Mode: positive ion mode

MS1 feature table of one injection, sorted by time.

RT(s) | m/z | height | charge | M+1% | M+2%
207 | 140.993 | 1.2e2 | - | - | -
208 | 142.991 | 4.9e1 | - | - | -
208 | 119.957 | 3.6e1 | - | - | -
209 | 177.056 | 4.3e1 | - | - | -
209 | 130.966 | 4.2e1 | - | - | -
210 | 757.219 | 5.0e1 | - | - | -
210 | 141.959 | 1.2e2 | 1 | 18 | -
210 | 297.082 | 4.8e1 | - | - | -
211 | 382.835 | 3.8e1 | - | - | -
213 | 137.964 | 6.5e1 | - | - | -
213 | 112.016 | 4.4e1 | - | - | -
213 | 383.842 | 3.6e1 | - | - | -
214 | 130.159 | 5.3e1 | - | - | -
214 | 178.992 | 5.2e1 | - | - | -
215 | 114.959 | 5.6e1 | - | - | -
217 | 119.959 | 3.6e1 | - | - | -
217 | 382.841 | 3.5e1 | - | - | -
218 | 149.933 | 5.9e1 | - | - | -
219 | 229.150 | 5.9e1 | - | - | -
219 | 125.966 | 5.7e1 | - | - | -
219 | 182.965 | 5.5e1 | - | - | -
221 | 794.134 | 5.5e1 | - | - | -
221 | 198.114 | 5.2e1 | - | - | -
221 | 423.137 | 5.1e1 | - | - | -
221 | 653.083 | 4.6e1 | - | - | -
221 | 651.086 | 9.7e1 | - | - | -
221 | 422.140 | 9.5e1 | - | - | -
221 | 100.961 | 3.7e1 | - | - | -
221 | 124.985 | 3.6e1 | - | - | -
222 | 142.989 | 5.5e1 | - | - | -
223 | 119.959 | 3.5e1 | - | - | -
223 | 507.990 | 6.1e1 | - | - | -
224 | 491.997 | 9.6e1 | 1 | 17 | -
224 | 509.983 | 3.6e1 | - | - | -
224 | 479.997 | 4.5e1 | - | - | -
224 | 177.054 | 4.1e1 | - | - | -
225 | 114.962 | 5.2e1 | - | - | -
225 | 423.123 | 4.5e1 | - | - | -
226 | 147.936 | 7.3e1 | - | - | -
226 | 207.063 | 1.1e2 | - | - | -
